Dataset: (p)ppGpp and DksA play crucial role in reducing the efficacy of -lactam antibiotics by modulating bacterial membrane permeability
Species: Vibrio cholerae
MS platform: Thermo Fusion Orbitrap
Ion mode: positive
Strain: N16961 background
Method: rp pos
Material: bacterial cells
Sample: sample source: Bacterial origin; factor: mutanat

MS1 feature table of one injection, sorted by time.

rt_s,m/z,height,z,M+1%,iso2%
652,664.702,1.1e4,-,-,-
652,688.717,9.3e3,-,-,-
652,702.447,8.8e3,-,-,-
653,414.321,2.6e4,-,-,-
653,608.429,2.5e4,-,-,-
653,350.267,2.0e4,-,-,-
653,694.456,1.4e4,2,68,-
653,697.480,8.2e3,-,-,-
655,766.532,3.4e4,1,43,-
655,365.167,2.9e4,-,-,-
655,514.651,2.9e4,2,46,-
655,573.400,2.6e4,-,-,-
655,771.487,2.5e4,-,-,-
655,617.427,2.3e4,-,-,-
655,682.456,2.2e4,-,-,-
655,485.347,2.1e4,-,-,-
655,810.557,1.9e4,-,-,-
655,980.660,1.8e4,-,-,-
655,815.512,1.5e4,-,-,-
655,460.800,1.5e4,-,-,-
655,327.253,1.3e4,-,-,-
657,619.310,3.4e4,-,-,-
657,358.701,1.4e4,-,-,-
657,824.522,1.2e4,-,-,-
659,342.726,2.8e4,2,50,-
659,771.514,2.7e4,-,-,-
659,669.446,1.8e4,-,-,-
659,429.198,1.7e4,-,-,-
659,480.514,1.5e4,-,-,-
659,245.051,1.5e4,-,-,-
659,344.225,1.5e4,-,-,-
659,736.842,1.4e4,-,-,-
659,351.251,9.9e3,-,-,-
659,373.763,9.6e3,-,-,-
659,589.481,8.9e3,-,-,-
659,735.190,8.9e3,-,-,-
661,752.520,3.5e4,1,43,-
661,558.509,3.4e4,-,-,-
661,365.739,3.1e4,2,58,-
661,376.174,3.1e4,-,-,-
661,563.465,3.1e4,-,-,-
661,186.004,3.1e4,-,-,-
661,300.290,2.7e4,-,-,-
661,281.248,2.2e4,-,-,-
661,372.293,1.9e4,-,-,-
661,168.980,1.9e4,-,-,-
661,445.171,1.7e4,-,-,-
661,776.572,1.3e4,-,-,-
661,415.183,1.2e4,-,-,-
661,677.582,1.2e4,-,-,-
661,289.216,1.2e4,-,-,-
661,577.510,1.0e4,-,-,-
662,583.442,3.4e4,-,-,-
662,527.659,2.6e4,2,66,-
662,384.746,2.1e4,2,42,-
662,627.468,2.0e4,-,-,-
662,737.499,1.8e4,-,-,-
662,606.377,1.6e4,-,-,-
662,671.494,1.5e4,-,-,-
662,421.794,1.3e4,-,-,-
662,795.512,1.1e4,-,-,-
662,393.298,8.0e3,-,-,-
664,242.248,1.8e4,-,-,-
664,397.172,1.0e4,-,-,-
664,213.185,7.0e3,-,-,-
666,235.206,2.7e4,-,-,-
666,648.468,2.2e4,-,-,-
666,515.659,2.1e4,-,-,-
666,986.653,1.2e4,-,-,-
666,386.226,8.6e3,-,-,-
666,151.112,8.5e3,-,-,-
668,321.315,2.1e4,-,-,-
668,422.295,2.0e4,-,-,-
668,451.426,1.8e4,-,-,-
668,382.441,1.6e4,-,-,-
668,852.747,1.6e4,1,76,-
668,237.221,6.7e3,-,-,-
669,712.479,2.2e4,-,-,-
669,732.455,1.5e4,-,-,-
669,399.782,9.4e3,-,-,-
669,708.809,7.6e3,-,-,-
669,514.422,7.3e3,-,-,-
669,660.577,6.5e3,-,-,-
671,707.465,2.2e4,2,105,-
671,734.534,2.1e4,-,-,-
671,273.221,1.2e4,-,-,-
671,665.531,1.0e4,-,-,-
671,273.242,7.7e3,-,-,-
673,528.667,2.5e4,2,43,-
673,522.356,2.2e4,-,-,-
673,997.160,1.3e4,-,-,-
673,364.725,1.3e4,-,-,-
673,699.476,1.2e4,-,-,-
673,593.514,1.1e4,-,-,-
673,707.158,1.0e4,-,-,-
673,638.572,8.2e3,-,-,-
675,615.496,3.2e4,1,50,-
675,712.489,2.4e4,-,-,-
675,283.203,1.9e4,-,-,-
677,337.707,2.8e4,2,36,-
677,676.480,1.7e4,-,-,-
677,603.535,1.5e4,-,-,-
677,588.502,1.2e4,-,-,-
677,452.519,1.2e4,-,-,-
677,560.471,1.1e4,-,-,-
677,721.557,1.1e4,-,-,-
677,495.441,9.4e3,-,-,-
677,508.546,9.4e3,-,-,-
677,975.145,7.9e3,-,-,-
678,311.258,3.4e4,-,-,-
678,565.483,2.5e4,1,43,-
678,364.731,1.8e4,2,42,-
678,795.544,1.4e4,-,-,-
678,997.410,1.1e4,-,-,-
678,599.365,1.1e4,-,-,-
678,923.609,9.4e3,-,-,-
678,726.504,8.6e3,-,-,-
678,257.136,8.3e3,-,-,-
678,726.448,7.9e3,-,-,-
678,602.482,7.7e3,-,-,-
680,746.497,3.4e4,-,-,-
680,540.411,3.3e4,-,-,-
680,339.289,2.7e4,-,-,-
680,766.560,2.6e4,1,56,-
680,751.518,2.5e4,-,-,-
680,641.484,2.4e4,-,-,-
680,597.520,1.4e4,-,-,-
680,980.332,7.9e3,-,-,-
682,452.358,3.3e4,-,-,-
682,408.332,3.1e4,-,-,-
682,749.534,2.9e4,1,49,-
682,722.167,1.8e4,-,-,-
682,350.327,1.5e4,-,-,-
682,987.641,1.2e4,-,-,-
682,772.585,1.0e4,-,-,-
682,480.550,1.0e4,-,-,-
682,934.363,9.2e3,-,-,-
682,772.443,8.3e3,-,-,-
684,553.369,1.7e4,-,-,-
684,385.179,1.5e4,-,-,-
684,797.531,1.2e4,-,-,-
684,783.515,1.1e4,-,-,-
684,735.191,1.0e4,-,-,-
684,984.667,1.0e4,-,-,-
684,986.153,9.8e3,2,121,-
686,363.197,3.1e4,-,-,-
686,749.515,2.7e4,-,-,-
686,721.982,2.1e4,-,-,-
686,351.251,1.8e4,-,-,-
686,285.221,1.4e4,-,-,-
686,792.575,8.9e3,-,-,-
687,342.726,3.2e4,2,56,-
687,434.324,2.2e4,-,-,-
687,358.701,1.3e4,-,-,-
687,694.457,1.2e4,2,116,-
687,723.819,1.0e4,-,-,-
689,732.555,2.5e4,1,55,-
689,275.237,2.5e4,-,-,-
689,405.228,1.9e4,-,-,-
689,367.321,1.7e4,-,-,-
689,370.758,1.1e4,-,-,-
689,700.599,8.4e3,-,-,-
691,368.425,2.3e4,-,-,-
691,537.878,1.8e4,-,-,-
691,385.736,1.2e4,-,-,-
691,353.230,1.1e4,-,-,-
691,754.499,1.1e4,-,-,-
691,722.989,9.7e3,-,-,-
691,700.986,8.8e3,-,-,-
693,522.460,2.7e4,-,-,-
693,704.487,2.1e4,-,-,-
693,493.852,1.7e4,-,-,-
693,515.865,1.6e4,-,-,-
693,427.303,9.1e3,-,-,-
694,533.285,3.5e4,-,-,-
694,344.262,2.6e4,-,-,-
694,713.516,1.7e4,-,-,-
694,565.567,1.6e4,-,-,-
694,699.595,1.6e4,-,-,-
694,370.748,1.3e4,-,-,-
694,617.512,1.1e4,-,-,-
694,729.013,1.0e4,-,-,-
694,751.495,9.7e3,-,-,-
694,343.296,8.6e3,-,-,-
694,197.154,7.3e3,-,-,-
694,721.577,7.0e3,-,-,-
696,727.507,3.2e4,2,101,-
696,586.541,2.6e4,1,41,-
696,386.226,2.2e4,-,-,-
696,471.839,1.5e4,-,-,-
696,75.044,1.3e4,-,-,-
696,730.501,1.1e4,-,-,-
696,716.285,1.0e4,-,-,-
696,816.447,9.0e3,-,-,-
698,347.316,3.3e4,-,-,-
698,710.497,1.7e4,1,54,-
698,743.983,1.6e4,1,49,-
698,427.273,1.4e4,-,-,-
698,341.305,8.3e3,-,-,-
700,293.179,3.1e4,-,-,-
700,736.978,2.7e4,2,79,-
700,416.746,2.2e4,2,41,-
700,152.969,1.9e4,-,-,-
700,325.205,1.9e4,-,-,-
700,724.977,1.9e4,-,-,-
700,399.347,1.7e4,-,-,-
700,421.329,1.7e4,-,-,-
700,364.342,1.3e4,-,-,-
700,745.499,1.2e4,-,-,-
700,477.293,1.2e4,-,-,-
700,723.970,8.1e3,-,-,-
700,400.415,7.8e3,-,-,-
701,552.507,2.1e4,-,-,-
701,382.332,1.9e4,-,-,-
701,134.959,1.9e4,-,-,-
701,464.373,1.1e4,-,-,-
701,656.426,9.8e3,-,-,-
701,499.275,9.7e3,-,-,-
701,612.557,9.2e3,-,-,-
703,348.311,3.2e4,-,-,-
703,485.843,2.9e4,-,-,-
703,415.237,2.8e4,-,-,-
703,721.480,2.6e4,1,60,-
703,475.237,2.5e4,-,-,-
703,429.240,2.3e4,-,-,-
703,281.048,1.1e4,-,-,-
703,761.532,9.2e3,-,-,-
703,775.549,9.1e3,-,-,-
703,623.536,8.6e3,-,-,-
703,738.989,8.3e3,-,-,-
703,723.517,8.1e3,-,-,-
703,202.033,7.8e3,-,-,-
703,228.196,7.5e3,-,-,-
705,515.263,3.3e4,-,-,-
705,754.479,2.8e4,1,44,-
705,379.735,2.6e4,2,29,-
705,488.325,2.2e4,-,-,-
705,287.237,2.1e4,-,-,-
705,552.353,2.0e4,-,-,-
705,672.526,1.5e4,-,-,-
705,716.760,1.1e4,-,-,-
705,388.342,1.0e4,-,-,-
705,163.039,9.4e3,-,-,-
705,269.211,7.6e3,-,-,-
707,628.500,2.9e4,-,-,-
707,693.470,2.7e4,1,45,-
707,340.357,2.1e4,-,-,-
707,678.470,1.9e4,1,40,-
707,408.368,1.9e4,-,-,-
707,677.481,1.4e4,-,-,-
707,725.479,1.4e4,-,-,-
707,763.449,1.3e4,-,-,-
707,663.455,1.1e4,-,-,-
707,750.993,1.0e4,-,-,-
707,379.282,8.2e3,-,-,-
707,154.965,7.7e3,-,-,-
707,233.077,6.9e3,-,-,-
709,413.324,3.3e4,-,-,-
709,589.429,2.6e4,-,-,-
709,486.345,2.3e4,-,-,-
709,391.342,2.1e4,-,-,-
709,633.455,2.0e4,-,-,-
709,419.715,1.9e4,-,-,-
709,785.463,1.8e4,1,70,-
709,523.421,1.7e4,-,-,-
709,130.965,1.5e4,-,-,-
709,233.115,1.2e4,-,-,-
709,103.007,1.1e4,-,-,-
709,824.442,1.1e4,-,-,-
709,325.271,8.9e3,-,-,-
710,545.403,3.4e4,1,32,-
710,479.394,2.8e4,-,-,-
710,559.289,2.8e4,-,-,-
710,435.368,2.3e4,-,-,-
710,733.432,2.3e4,1,46,-
710,759.448,2.1e4,1,45,-
710,369.298,2.1e4,-,-,-
710,168.980,1.9e4,-,-,-
710,779.438,1.6e4,-,-,-
710,711.427,1.4e4,-,-,-
710,731.416,1.3e4,-,-,-
710,784.497,1.3e4,1,65,-
710,787.480,1.2e4,-,-,-
710,341.266,9.2e3,-,-,-
712,790.446,3.5e4,1,40,25
712,603.315,2.4e4,-,-,-
712,817.466,2.1e4,1,58,-
712,415.183,1.2e4,-,-,-
712,195.000,1.1e4,-,-,-
712,401.167,9.9e3,-,-,-
712,118.982,9.2e3,-,-,-
712,134.038,8.3e3,-,-,-
712,839.447,7.7e3,-,-,-
712,365.106,7.3e3,-,-,-
712,822.457,7.1e3,-,-,-
712,175.036,6.8e3,-,-,-
712,776.461,5.9e3,-,-,-
714,357.147,1.4e4,-,-,-
714,277.096,1.4e4,-,-,-
714,812.428,1.0e4,-,-,-
714,739.450,9.7e3,-,-,-
714,765.466,9.0e3,-,-,-
714,478.368,7.0e3,-,-,-
714,845.464,6.8e3,-,-,-
716,376.260,3.3e4,-,-,-
716,136.004,1.6e4,-,-,-
716,153.005,1.3e4,-,-,-
716,214.113,7.8e3,-,-,-
716,197.115,7.0e3,-,-,-
716,152.947,5.6e3,-,-,-
716,295.225,5.2e3,-,-,-
717,120.979,2.7e4,-,-,-
717,177.007,2.1e4,-,-,-
717,393.298,2.1e4,1,27,-
717,144.981,2.1e4,-,-,-
717,167.023,1.7e4,-,-,-
717,71.952,1.6e4,-,-,-
717,151.045,1.5e4,-,-,-
717,158.013,1.5e4,-,-,-
717,143.997,1.4e4,-,-,-
717,105.040,1.3e4,-,-,-
717,257.136,9.3e3,-,-,-
717,317.127,9.0e3,-,-,-
717,174.128,8.3e3,-,-,-
717,217.038,7.6e3,-,-,-
717,81.017,6.0e3,-,-,-
717,253.216,5.4e3,-,-,-
719,88.991,3.3e4,-,-,-
719,125.986,3.1e4,-,-,-
719,157.084,2.9e4,-,-,-
719,255.059,2.6e4,-,-,-
719,70.981,2.2e4,-,-,-
719,103.007,1.9e4,-,-,-
719,180.984,1.7e4,-,-,-
719,160.960,1.7e4,-,-,-
719,153.007,1.4e4,-,-,-
719,166.002,1.1e4,-,-,-
719,301.133,1.1e4,-,-,-
719,121.017,1.1e4,-,-,-
719,219.054,1.0e4,-,-,-
719,277.265,9.2e3,-,-,-
719,88.953,8.7e3,-,-,-
719,197.018,8.6e3,-,-,-
719,371.163,8.1e3,-,-,-
719,302.144,7.9e3,-,-,-
719,121.989,7.8e3,-,-,-
719,318.159,7.8e3,-,-,-
719,241.205,7.6e3,-,-,-
719,199.094,7.5e3,-,-,-
719,325.135,7.4e3,-,-,-
719,246.944,7.2e3,-,-,-
719,236.915,7.0e3,-,-,-
719,141.090,6.7e3,-,-,-
719,100.076,6.4e3,-,-,-
719,161.030,6.3e3,-,-,-
719,136.954,6.3e3,-,-,-
721,359.211,2.9e4,-,-,-
721,174.976,2.2e4,-,-,-
721,371.174,8.0e3,-,-,-
721,232.928,5.4e3,-,-,-
723,285.191,2.1e4,-,-,-
723,176.974,1.5e4,-,-,-
723,140.032,1.2e4,-,-,-
723,203.059,8.8e3,-,-,-
723,319.142,7.5e3,-,-,-
723,100.112,5.1e3,-,-,-
723,163.988,4.9e3,-,-,-
725,345.195,1.7e4,-,-,-
725,240.165,1.4e4,-,-,-
725,120.020,1.4e4,-,-,-
725,442.301,1.2e4,-,-,-
725,80.948,1.2e4,-,-,-
725,138.989,1.2e4,-,-,-
725,181.002,8.0e3,-,-,-
725,137.030,7.9e3,-,-,-
725,263.934,7.2e3,-,-,-
725,102.009,7.0e3,-,-,-
725,133.976,5.4e3,-,-,-
725,137.077,5.1e3,-,-,-
725,207.063,5.0e3,-,-,-
726,148.976,3.4e4,-,-,-
726,158.963,2.9e4,-,-,-
726,255.172,2.2e4,-,-,-
726,310.207,1.9e4,-,-,-
726,299.198,1.5e4,-,-,-
726,103.007,1.3e4,-,-,-
726,131.961,8.7e3,-,-,-
726,256.079,7.4e3,-,-,-
726,151.987,7.0e3,-,-,-
726,317.115,5.3e3,-,-,-
726,191.935,4.2e3,-,-,-
726,228.084,3.9e3,-,-,-
728,271.033,7.3e3,-,-,-
728,183.101,6.3e3,-,-,-
728,169.937,4.9e3,-,-,-
728,144.992,4.8e3,-,-,-
728,327.251,4.6e3,-,-,-
728,206.067,4.5e3,-,-,-
728,183.099,4.3e3,-,-,-
730,162.959,1.4e4,-,-,-
